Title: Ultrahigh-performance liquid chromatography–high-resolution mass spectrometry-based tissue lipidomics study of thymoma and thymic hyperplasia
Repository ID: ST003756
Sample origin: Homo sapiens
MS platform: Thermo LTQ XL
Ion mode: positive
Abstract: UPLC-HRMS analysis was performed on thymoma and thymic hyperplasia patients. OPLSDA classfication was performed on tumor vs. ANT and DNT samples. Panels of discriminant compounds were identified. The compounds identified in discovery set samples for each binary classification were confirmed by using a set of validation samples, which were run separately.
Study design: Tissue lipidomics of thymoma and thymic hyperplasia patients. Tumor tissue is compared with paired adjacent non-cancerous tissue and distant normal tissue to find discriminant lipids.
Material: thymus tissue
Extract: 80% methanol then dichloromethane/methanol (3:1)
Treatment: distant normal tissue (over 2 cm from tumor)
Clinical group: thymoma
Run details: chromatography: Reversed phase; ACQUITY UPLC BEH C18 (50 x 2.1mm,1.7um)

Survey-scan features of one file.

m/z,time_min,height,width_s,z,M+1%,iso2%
344.228,3.22,3.0e3,94,-,-,-
191.086,3.24,4.3e3,34,-,-,-
326.378,3.24,3.1e3,8,-,-,-
100.112,3.25,7.2e3,18,-,-,-
199.959,3.29,5.1e3,9,-,-,-
612.162,3.33,1.9e4,13,1,51,24
429.395,3.33,9.2e3,25,-,-,-
384.338,3.33,9.0e3,16,-,-,-
198.095,3.33,6.6e3,9,-,-,-
424.487,3.36,1.1e4,9,1,27,-
160.181,3.36,5.8e3,29,-,-,-
110.060,3.38,8.6e3,72,-,-,-
194.118,3.38,6.5e3,103,-,-,-
157.134,3.38,4.1e3,13,-,-,-
125.071,3.40,5.8e3,66,-,-,-
161.071,3.40,4.1e3,26,-,-,-
109.076,3.43,1.2e4,177,-,-,-
139.123,3.43,5.2e3,91,-,-,-
556.528,3.45,1.0e4,11,1,32,-
198.091,3.45,7.1e3,30,-,-,-
199.961,3.45,5.0e3,21,-,-,-
238.095,3.47,7.6e3,79,-,-,-
384.334,3.56,9.1e3,10,-,-,-
152.071,3.58,7.3e3,37,-,-,-
199.963,3.65,4.5e3,12,-,-,-
256.177,3.65,3.3e3,10,-,-,-
429.422,3.69,5.1e3,21,-,-,-
338.328,3.69,3.9e3,9,-,-,-
368.388,3.71,1.6e4,10,1,22,-
384.363,3.71,6.7e3,9,-,-,-
198.091,3.74,6.5e3,5,-,-,-
380.388,3.78,3.1e3,12,-,-,-
442.353,3.80,5.8e3,9,-,-,-
384.336,3.81,9.2e3,21,-,-,-
429.395,3.81,6.4e3,9,1,36,-
448.391,3.85,3.4e4,9,1,21,-
199.962,3.85,4.9e3,15,-,-,-
161.071,3.85,3.2e3,16,-,-,-
429.374,3.87,4.5e4,7,1,21,-
151.096,3.87,4.8e3,33,-,-,-
124.039,3.87,3.6e3,11,-,-,-
338.323,3.87,3.3e3,20,-,-,-
556.529,3.89,2.7e4,10,1,28,-
492.439,3.89,6.6e3,12,1,29,-
384.371,3.90,5.3e3,24,-,-,-
178.159,3.90,3.2e3,50,-,-,-
429.432,3.90,3.1e3,18,-,-,-
452.384,3.92,1.2e4,192,-,-,-
451.376,3.92,3.2e3,7,-,-,-
198.087,3.99,7.1e3,13,-,-,-
338.327,3.99,4.4e3,9,-,-,-
198.088,4.04,7.2e3,4,-,-,-
199.962,4.04,5.5e3,26,-,-,-
429.423,4.04,5.1e3,6,-,-,-
414.349,4.04,4.3e3,13,-,-,-
128.070,4.04,3.4e3,61,-,-,-
333.334,4.06,3.0e3,126,-,-,-
821.841,4.10,1.1e4,8,1,56,16
429.518,4.10,3.4e3,8,-,-,-
199.964,4.12,6.2e3,8,-,-,-
368.352,4.15,1.2e4,8,1,25,-
384.366,4.15,5.0e3,38,-,-,-
161.071,4.15,4.3e3,18,-,-,-
338.326,4.19,4.9e3,7,-,-,-
265.144,4.19,3.7e3,48,-,-,-
799.841,4.19,3.5e3,63,-,-,-
338.329,4.22,6.6e3,16,-,-,-
429.367,4.22,3.9e3,24,-,-,-
485.466,4.24,1.1e4,47,-,-,-
535.397,4.24,6.7e3,8,-,-,-
384.369,4.24,5.6e3,46,-,-,-
429.528,4.24,3.7e3,17,-,-,-
385.359,4.26,5.2e3,13,-,-,-
384.324,4.26,5.0e3,32,-,-,-
580.456,4.26,4.8e3,9,1,47,-
385.339,4.26,4.2e3,25,-,-,-
429.434,4.26,3.3e3,38,-,-,-
146.165,4.26,3.2e3,17,-,-,-
538.518,4.27,4.3e4,8,1,32,5
415.389,4.27,5.6e3,49,-,-,-
115.086,4.29,3.2e3,223,-,-,-
198.090,4.31,8.3e3,20,-,-,-
199.962,4.31,5.2e3,7,-,-,-
799.833,4.31,3.3e3,5,-,-,-
514.533,4.31,3.0e3,16,-,-,-
384.336,4.34,1.2e4,44,-,-,-
113.071,4.34,3.9e3,10,-,-,-
151.061,4.34,3.9e3,48,-,-,-
384.386,4.34,3.7e3,17,-,-,-
146.081,4.34,3.2e3,38,-,-,-
429.391,4.36,8.0e3,30,-,-,-
161.071,4.36,4.1e3,22,-,-,-
429.415,4.38,1.0e4,23,-,-,-
199.967,4.38,5.4e3,9,-,-,-
338.320,4.38,3.9e3,43,-,-,-
118.122,4.38,3.8e3,18,-,-,-
698.497,4.39,6.9e3,15,1,47,-
438.510,4.39,3.3e3,10,-,-,-
232.049,4.39,3.3e3,25,-,-,-
138.091,4.39,3.0e3,8,-,-,-
198.086,4.41,7.6e3,3,-,-,-
670.466,4.41,6.5e3,9,-,-,-
384.378,4.41,3.1e3,8,-,-,-
385.360,4.45,4.2e3,10,-,-,-
384.337,4.48,1.5e4,21,1,35,25
463.149,4.48,7.9e3,13,-,-,-
429.533,4.48,3.3e3,4,-,-,-
722.679,4.50,5.2e3,10,-,-,-
726.530,4.50,3.2e3,9,1,48,-
429.393,4.52,9.2e3,18,1,31,-
453.521,4.52,8.0e3,9,-,-,-
141.113,4.52,5.5e3,21,-,-,-
209.154,4.52,4.6e3,36,-,-,-
402.348,4.53,5.8e3,5,-,-,-
384.364,4.57,6.3e3,23,-,-,-
384.326,4.57,6.1e3,18,1,31,-
387.356,4.59,3.1e3,22,-,-,-
130.122,4.60,3.9e3,30,-,-,-
966.458,4.60,3.2e3,22,-,-,-
279.094,4.60,3.2e3,56,-,-,-
443.351,4.62,9.2e3,13,-,-,-
464.517,4.62,5.3e3,23,-,-,-
675.543,4.64,2.6e4,9,1,37,9
427.357,4.64,2.0e4,11,-,-,-
384.321,4.64,5.8e3,7,-,-,-
382.406,4.64,5.1e3,8,-,-,-
429.539,4.64,3.5e3,23,-,-,-
471.414,4.64,3.5e3,21,-,-,-
384.337,4.67,1.5e4,18,-,-,-
447.383,4.67,1.0e4,7,-,-,-
157.133,4.67,5.5e3,17,-,-,-
384.356,4.69,1.7e4,74,1,27,-
429.418,4.69,9.1e3,26,1,28,26
686.181,4.69,5.3e3,17,1,58,-
457.436,4.71,2.6e4,94,-,-,-
516.424,4.71,3.7e3,48,-,-,-
875.576,4.71,3.1e3,39,-,-,-
436.342,4.73,4.0e4,141,-,-,-
368.425,4.73,7.6e3,77,-,-,-
429.383,4.73,5.5e3,17,-,-,-
192.138,4.73,3.9e3,49,-,-,-
562.565,4.74,5.9e3,7,-,-,-
242.175,4.76,8.5e3,247,-,-,-
314.269,4.76,3.7e3,47,-,-,-
141.138,4.80,3.2e3,11,-,-,-
584.560,4.83,1.3e4,7,1,30,-
453.386,4.83,3.7e3,21,-,-,-
384.320,4.83,3.3e3,15,-,-,-
410.318,4.85,1.3e4,8,1,29,-
409.309,4.85,1.1e4,8,-,-,-
198.090,4.85,8.6e3,15,-,-,-
437.344,4.85,8.5e3,87,-,-,-
703.564,4.85,4.9e3,7,-,-,-
180.081,4.85,4.2e3,19,-,-,-
384.314,4.85,3.0e3,13,-,-,-
413.265,4.87,5.2e3,77,-,-,-
146.081,4.87,3.0e3,95,-,-,-
182.165,4.88,4.1e3,16,-,-,-
436.349,4.88,3.5e3,7,-,-,-
199.959,4.92,5.3e3,17,-,-,-
384.373,4.92,4.3e3,9,-,-,-
490.533,4.94,4.5e3,47,-,-,-
145.017,4.94,3.0e3,38,-,-,-
198.093,4.95,8.2e3,8,-,-,-
129.102,4.95,5.0e3,5,-,-,-
174.055,4.95,3.7e3,7,-,-,-
429.547,4.95,3.6e3,6,-,-,-
158.118,4.95,3.5e3,37,-,-,-
113.107,4.97,3.0e4,386,-,-,-
383.399,4.97,5.8e3,51,-,-,-
111.091,4.99,2.7e4,296,-,-,-
429.416,4.99,7.7e3,7,1,24,-
726.529,5.01,2.4e4,6,1,58,11
698.499,5.02,4.5e4,7,1,33,8
750.561,5.06,1.1e4,5,-,-,-
199.963,5.06,6.4e3,49,-,-,-
790.558,5.06,5.3e3,12,-,-,-
1153.721,5.06,5.3e3,5,-,-,-
799.841,5.06,4.1e3,79,-,-,-
892.270,5.06,3.1e3,13,-,-,-
384.369,5.08,5.2e3,14,-,-,-
294.982,5.08,4.6e3,51,-,-,-
384.328,5.08,4.5e3,8,-,-,-
830.567,5.09,1.3e4,28,1,49,19
384.320,5.09,6.7e3,9,-,-,-
384.391,5.09,3.4e3,33,-,-,-
730.538,5.11,5.0e4,10,1,35,-
422.303,5.11,4.3e4,36,1,21,-
355.368,5.11,1.7e4,8,-,-,-
336.326,5.11,1.2e4,19,1,33,63
231.971,5.11,6.1e3,10,-,-,-
385.342,5.11,5.9e3,18,-,-,-
379.354,5.11,5.5e3,6,-,-,-
384.376,5.11,5.0e3,25,-,-,-
383.335,5.11,4.3e3,25,-,-,-
384.312,5.11,3.7e3,5,-,-,-
430.383,5.11,3.3e3,8,-,-,-
362.151,5.11,3.0e3,22,-,-,-
259.966,5.13,7.4e3,12,-,-,-
199.966,5.13,7.1e3,15,-,-,-
